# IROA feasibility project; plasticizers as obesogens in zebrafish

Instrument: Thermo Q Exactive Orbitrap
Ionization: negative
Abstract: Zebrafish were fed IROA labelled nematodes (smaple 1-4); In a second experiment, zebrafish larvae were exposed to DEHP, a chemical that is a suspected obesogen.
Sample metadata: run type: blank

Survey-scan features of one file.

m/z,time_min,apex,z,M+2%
157.979,4.87,1.2e4,-,-
132.995,4.88,1.9e4,-,-
238.913,4.88,6.0e3,-,-
232.913,4.88,6.3e3,-,-
302.899,4.88,1.2e4,-,-
127.015,4.89,1.2e4,-,-
310.932,4.89,1.4e4,-,-
318.829,4.90,6.5e3,-,-
92.007,4.91,4.8e4,-,-
263.939,4.91,6.6e3,-,-
170.942,4.91,1.7e4,-,-
238.878,4.91,1.6e4,-,-
115.999,4.91,1.0e4,-,-
148.943,4.91,6.8e3,-,-
308.915,4.92,1.2e4,-,-
242.906,4.92,1.0e4,-,-
524.864,4.93,6.8e3,-,-
196.941,4.94,7.2e3,-,-
344.880,4.95,1.2e4,-,-
102.948,4.95,6.0e3,-,-
208.917,4.95,1.6e4,-,-
278.980,4.95,2.3e4,-,-
115.999,4.95,1.1e4,-,-
224.963,4.96,1.9e4,-,-
160.918,4.96,1.2e4,-,-
91.995,4.96,1.1e4,-,-
176.961,4.96,1.4e4,-,-
178.977,4.96,1.4e4,-,-
219.949,4.96,6.7e3,-,-
226.928,4.96,6.6e3,-,-
146.967,4.96,6.3e3,-,-
302.898,4.97,6.5e3,-,-
91.026,4.97,5.8e3,-,-
204.980,4.97,2.6e4,-,-
248.960,4.97,1.5e4,-,-
94.980,4.97,6.8e3,-,-
263.939,4.98,1.4e4,-,-
219.893,4.98,1.1e4,-,-
536.897,4.98,1.1e4,-,-
100.988,4.99,4.7e4,-,-
310.932,4.99,1.5e4,-,-
104.953,5.00,1.7e4,-,-
189.999,5.00,5.8e3,-,-
221.941,5.00,1.4e4,-,-
208.947,5.01,1.4e4,-,-
229.963,5.01,6.4e3,-,-
144.975,5.01,1.5e4,-,-
94.980,5.02,1.0e4,-,-
196.941,5.02,6.6e3,-,-
152.978,5.02,2.2e4,-,-
98.024,5.02,1.5e4,-,-
170.942,5.02,2.0e4,-,-
132.030,5.02,1.8e4,-,-
115.015,5.03,1.1e4,-,-
88.901,5.03,4.4e4,-,-
100.985,5.03,1.3e4,-,-
259.875,5.03,2.1e4,-,-
150.962,5.03,1.5e4,-,-
302.898,5.05,6.4e3,-,-
242.906,5.05,6.2e3,-,-
100.988,5.05,4.2e4,-,-
328.907,5.05,1.5e4,-,-
115.999,5.05,6.6e3,-,-
88.902,5.05,4.8e4,-,-
136.932,5.05,1.1e4,-,-
102.948,5.05,1.1e4,-,-
230.976,5.06,6.9e3,-,-
212.966,5.06,5.8e3,-,-
254.884,5.07,7.1e3,-,-
170.921,5.08,6.0e3,-,-
231.978,5.08,1.1e4,-,-
197.940,5.08,6.2e3,-,-
146.967,5.09,6.1e3,-,-
198.894,5.09,1.6e4,-,-
94.980,5.09,1.2e4,-,-
162.839,5.09,6.1e3,-,-
90.995,5.10,7.3e3,-,-
90.980,5.10,6.8e3,-,-
219.949,5.10,6.2e3,-,-
178.977,5.10,1.1e4,-,-
100.988,5.11,4.5e4,-,-
286.934,5.11,7.4e3,-,-
290.933,5.11,6.5e3,-,-
146.967,5.12,6.3e3,-,-
78.958,5.13,1.6e4,-,-
446.900,5.13,7.0e3,-,-
102.949,5.13,6.2e3,-,-
101.007,5.14,6.9e3,-,-
328.907,5.15,1.9e4,-,-
166.924,5.15,1.6e4,-,-
157.979,5.15,6.5e3,-,-
306.944,5.15,6.8e3,-,-
256.902,5.16,1.3e4,-,-
103.999,5.16,6.5e3,-,-
100.988,5.16,4.9e4,-,-
312.895,5.16,1.9e4,-,-
298.916,5.17,1.4e4,-,-
308.930,5.17,1.0e4,-,-
148.943,5.17,1.2e4,-,-
322.898,5.18,3.2e4,-,-
121.029,5.18,2.0e4,-,-
352.931,5.18,1.2e4,-,-
178.977,5.18,9.9e3,-,-
330.923,5.19,1.1e4,-,-
536.897,5.19,6.1e3,-,-
198.894,5.19,1.8e4,-,-
82.971,5.20,1.5e4,-,-
219.949,5.20,1.4e4,-,-
100.988,5.21,4.6e4,-,-
102.020,5.21,6.5e3,-,-
221.940,5.22,1.6e4,-,-
91.995,5.22,6.8e3,-,-
130.014,5.22,1.2e4,-,-
197.940,5.22,6.0e3,-,-
232.913,5.22,5.9e3,-,-
115.015,5.22,1.1e4,-,-
290.933,5.22,1.1e4,-,-
94.980,5.22,6.4e3,-,-
140.986,5.23,1.5e4,-,-
298.916,5.23,1.2e4,-,-
162.989,5.23,1.1e4,-,-
242.907,5.23,6.8e3,-,-
219.949,5.23,9.9e3,-,-
116.949,5.24,6.6e3,-,-
111.973,5.24,1.5e4,-,-
263.939,5.24,7.2e3,-,-
103.999,5.25,6.9e3,-,-
240.910,5.25,3.3e4,-,-
231.978,5.25,6.7e3,-,-
318.830,5.26,6.2e3,-,-
268.953,5.27,1.6e4,-,-
160.842,5.27,6.6e3,-,-
94.980,5.27,1.2e4,-,-
263.939,5.27,6.7e3,-,-
197.940,5.27,6.5e3,-,-
90.980,5.27,6.4e3,-,-
120.002,5.28,7.2e3,-,-
286.933,5.29,6.9e3,-,-
269.855,5.29,6.3e3,-,-
78.958,5.29,1.6e4,-,-
256.902,5.29,7.0e3,-,-
127.015,5.29,6.6e3,-,-
344.880,5.29,1.3e4,-,-
178.884,5.29,5.8e3,-,-
132.995,5.30,2.2e4,-,-
88.901,5.31,4.9e4,-,-
88.975,5.31,1.7e4,-,-
302.898,5.31,6.0e3,-,-
115.999,5.31,5.9e3,-,-
221.941,5.32,1.4e4,-,-
224.963,5.33,1.9e4,-,-
172.970,5.33,1.6e4,-,-
313.946,5.33,6.6e3,-,-
146.966,5.33,6.0e3,-,-
197.940,5.34,6.4e3,-,-
127.015,5.34,5.9e3,-,-
115.015,5.35,1.2e4,-,-
132.030,5.35,1.7e4,-,-
530.880,5.35,1.6e4,-,-
231.978,5.35,7.1e3,-,-
144.945,5.36,1.2e4,-,-
374.912,5.37,1.5e4,-,-
114.990,5.37,5.9e3,-,-
100.988,5.37,4.8e4,-,-
149.009,5.38,6.5e3,-,-
115.999,5.39,1.1e4,-,-
82.971,5.40,1.5e4,-,-
156.962,5.40,6.5e3,-,-
100.985,5.40,1.5e4,-,-
136.932,5.40,6.4e3,-,-
290.947,5.41,1.8e4,-,-
340.937,5.41,1.3e4,-,-
258.971,5.41,6.2e3,-,-
150.962,5.42,1.7e4,-,-
215.010,5.43,1.5e4,-,-
524.864,5.43,6.7e3,-,-
92.007,5.43,4.9e4,-,-
330.923,5.43,6.2e3,-,-
115.999,5.43,6.2e3,-,-
219.949,5.43,6.7e3,-,-
115.015,5.43,6.2e3,-,-
162.988,5.44,1.0e4,-,-
286.933,5.45,1.2e4,-,-
157.979,5.45,1.1e4,-,-
268.953,5.45,1.7e4,-,-
263.939,5.45,1.3e4,-,-
100.988,5.45,4.7e4,-,-
298.916,5.45,1.3e4,-,-
132.868,5.45,7.3e3,-,-
232.913,5.46,8.9e3,-,-
101.007,5.46,1.0e4,-,-
102.020,5.46,6.5e3,-,-
117.016,5.47,6.0e3,-,-
256.955,5.48,2.2e4,-,-
172.970,5.48,1.9e4,-,-
229.963,5.48,1.7e4,-,-
344.880,5.48,1.1e4,-,-
230.976,5.48,1.1e4,-,-
91.995,5.48,6.0e3,-,-
103.999,5.48,9.1e3,-,-
